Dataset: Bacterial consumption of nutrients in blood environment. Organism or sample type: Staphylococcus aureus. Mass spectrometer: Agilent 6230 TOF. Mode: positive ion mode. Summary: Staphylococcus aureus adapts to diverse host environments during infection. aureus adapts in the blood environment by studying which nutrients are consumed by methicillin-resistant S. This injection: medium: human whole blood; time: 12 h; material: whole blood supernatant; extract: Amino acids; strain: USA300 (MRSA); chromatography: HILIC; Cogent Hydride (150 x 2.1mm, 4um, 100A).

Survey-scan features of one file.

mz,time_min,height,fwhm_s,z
486.115,1.52,1.8e4,12,-
474.357,1.52,1.7e4,4,-
619.437,1.52,1.6e4,10,-
406.215,1.52,1.5e4,4,-
296.141,1.52,1.4e4,5,-
457.351,1.52,1.4e4,16,-
596.378,1.52,1.3e4,25,-
575.414,1.52,1.3e4,17,-
614.487,1.52,1.1e4,17,-
445.085,1.52,1.0e4,9,-
501.376,1.52,1.0e4,22,-
90.087,1.52,1.0e4,16,-
524.373,1.52,8.9e3,9,-
550.504,1.52,8.6e3,5,-
460.318,1.52,8.6e3,10,-
55.029,1.54,4.0e4,37,-
331.213,1.54,3.5e4,7,-
429.371,1.54,3.4e4,5,-
242.287,1.54,2.9e4,9,-
300.293,1.54,2.8e4,7,-
490.321,1.54,2.6e4,11,1
230.250,1.54,2.1e4,7,-
314.307,1.54,2.0e4,20,-
182.192,1.54,2.0e4,12,-
215.172,1.54,1.9e4,7,-
430.385,1.54,1.9e4,6,-
310.980,1.54,1.9e4,6,-
200.239,1.54,1.8e4,7,-
288.289,1.54,1.8e4,11,-
339.211,1.54,1.8e4,15,-
304.301,1.54,1.8e4,6,-
319.166,1.54,1.8e4,6,-
312.364,1.54,1.7e4,9,-
274.168,1.54,1.6e4,5,-
493.021,1.54,1.6e4,21,-
413.050,1.54,1.5e4,8,-
506.479,1.54,1.5e4,17,-
651.148,1.54,1.5e4,4,-
228.267,1.54,1.4e4,13,-
141.137,1.54,1.4e4,10,-
152.077,1.54,1.3e4,11,-
235.207,1.54,1.3e4,9,-
210.117,1.54,1.3e4,4,-
514.304,1.54,1.2e4,6,-
308.134,1.54,1.2e4,9,-
501.226,1.54,1.1e4,4,-
472.269,1.54,1.0e4,11,-
430.051,1.54,9.8e3,5,-
429.218,1.54,9.5e3,15,-
140.073,1.54,9.0e3,7,-
286.277,1.56,4.1e4,10,-
214.255,1.56,3.4e4,12,-
176.040,1.56,2.6e4,13,-
354.987,1.56,2.6e4,11,-
487.360,1.56,2.3e4,13,-
195.155,1.56,1.7e4,5,-
144.172,1.56,1.4e4,28,-
164.134,1.56,1.4e4,9,-
326.956,1.56,1.2e4,7,-
340.209,1.56,1.2e4,7,-
185.129,1.56,1.1e4,4,-
397.223,1.56,9.3e3,13,-
186.009,1.56,8.6e3,7,-
263.237,1.56,8.5e3,8,-
138.092,1.56,7.7e3,9,-
131.962,1.57,3.1e4,8,-
108.083,1.57,2.5e4,31,-
136.113,1.57,2.3e4,34,-
175.073,1.57,2.2e4,13,-
240.097,1.57,1.6e4,12,-
133.960,1.57,1.4e4,7,-
475.103,1.57,1.2e4,14,-
177.091,1.57,1.0e4,7,-
248.239,1.57,1.0e4,9,-
206.188,1.57,7.1e3,6,-
186.055,1.59,3.7e4,10,-
70.066,1.59,2.3e4,37,-
190.054,1.59,2.3e4,9,-
360.981,1.59,2.2e4,11,-
158.097,1.59,2.1e4,9,-
419.041,1.59,1.4e4,12,-
86.062,1.59,1.2e4,19,-
458.072,1.59,7.7e3,5,-
203.074,1.61,3.9e4,10,-
358.984,1.61,3.4e4,11,-
80.974,1.61,2.1e4,12,-
151.126,1.61,1.4e4,5,-
456.083,1.61,1.2e4,6,-
166.105,1.61,1.2e4,21,-
771.152,1.61,1.1e4,19,-
244.198,1.61,8.4e3,9,-
312.233,1.61,6.8e3,4,-
134.084,1.62,3.5e4,7,-
200.074,1.62,3.4e4,9,-
823.221,1.62,3.3e4,21,1
227.176,1.62,2.7e4,8,-
231.103,1.62,2.3e4,8,-
358.160,1.62,2.0e4,7,-
174.147,1.62,1.8e4,9,-
879.283,1.62,1.4e4,21,1
92.071,1.62,1.3e4,9,-
536.310,1.62,1.2e4,10,-
199.061,1.62,1.1e4,9,-
167.115,1.62,8.3e3,8,-
561.402,1.62,7.3e3,5,-
767.157,1.64,3.6e4,18,1
238.158,1.64,3.5e4,7,-
229.114,1.64,3.1e4,5,-
93.091,1.64,3.0e4,37,-
198.131,1.64,2.7e4,9,-
228.193,1.64,2.0e4,9,-
365.173,1.64,1.6e4,4,-
826.220,1.64,1.2e4,21,1
713.092,1.64,1.2e4,19,-
206.139,1.64,1.1e4,5,-
568.302,1.64,1.1e4,10,-
274.275,1.64,1.0e4,5,-
159.155,1.64,9.0e3,9,-
236.120,1.66,3.2e4,4,-
532.396,1.66,1.7e4,15,-
711.095,1.66,1.5e4,18,-
317.144,1.66,1.4e4,8,-
349.158,1.66,1.4e4,6,-
128.108,1.66,8.8e3,6,-
356.271,1.66,8.6e3,6,-
353.990,1.66,8.1e3,10,-
379.056,1.66,7.6e3,5,-
377.189,1.66,7.2e3,11,-
388.257,1.66,7.0e3,7,-
256.091,1.67,1.5e4,20,-
286.113,1.67,1.3e4,5,-
440.244,1.67,1.3e4,7,-
462.217,1.67,1.2e4,31,-
453.217,1.67,1.1e4,18,-
546.295,1.67,9.8e3,12,-
319.244,1.67,9.4e3,12,-
459.319,1.67,7.8e3,7,-
381.213,1.67,7.8e3,8,-
426.214,1.67,7.3e3,6,-
422.228,1.67,6.9e3,8,-
245.086,1.69,3.5e4,5,-
215.175,1.69,2.8e4,5,-
112.999,1.69,2.5e4,9,-
412.049,1.69,2.4e4,17,-
303.126,1.69,1.7e4,5,-
357.078,1.69,1.5e4,8,-
439.258,1.69,1.1e4,13,-
137.108,1.69,1.1e4,4,-
293.119,1.69,1.1e4,7,-
343.058,1.69,1.0e4,7,-
478.207,1.69,9.7e3,8,-
270.114,1.69,7.4e3,5,-
445.184,1.69,7.2e3,7,-
297.063,1.71,2.4e4,10,-
218.156,1.71,1.8e4,4,-
448.254,1.71,1.7e4,10,-
155.013,1.71,1.6e4,4,-
458.380,1.71,1.6e4,12,-
322.185,1.71,1.6e4,25,-
365.168,1.71,1.5e4,5,-
153.043,1.71,1.4e4,5,-
219.106,1.71,1.2e4,6,-
226.179,1.71,1.0e4,11,-
235.146,1.71,1.0e4,9,-
394.250,1.71,9.9e3,6,-
635.245,1.71,8.7e3,6,-
475.167,1.71,8.6e3,4,-
209.147,1.71,8.5e3,5,-
299.066,1.71,8.4e3,4,-
295.214,1.71,7.9e3,9,-
395.359,1.71,7.4e3,9,-
170.114,1.71,7.2e3,6,-
561.235,1.71,7.2e3,7,-
340.347,1.71,7.1e3,7,-
381.206,1.71,7.0e3,9,-
388.149,1.71,6.8e3,6,-
274.096,1.72,2.6e4,8,-
201.090,1.72,2.5e4,4,-
210.065,1.72,2.4e4,7,-
267.016,1.72,2.4e4,6,-
337.069,1.72,2.2e4,5,-
356.148,1.72,1.9e4,6,-
352.123,1.72,1.5e4,5,-
446.205,1.72,1.3e4,4,-
460.326,1.72,1.1e4,6,-
556.280,1.72,1.0e4,20,-
344.224,1.72,9.1e3,9,-
470.112,1.72,8.7e3,9,-
604.217,1.72,7.7e3,7,-
313.062,1.72,7.0e3,4,-
477.200,1.74,2.3e4,7,-
776.345,1.74,2.1e4,16,-
330.172,1.74,1.6e4,14,-
421.356,1.74,1.1e4,4,-
795.423,1.74,1.1e4,21,-
1087.009,1.74,1.0e4,6,-
363.313,1.74,7.8e3,4,-
614.139,1.76,1.4e4,7,-
428.177,1.76,7.4e3,4,-
399.297,1.77,1.8e4,6,-
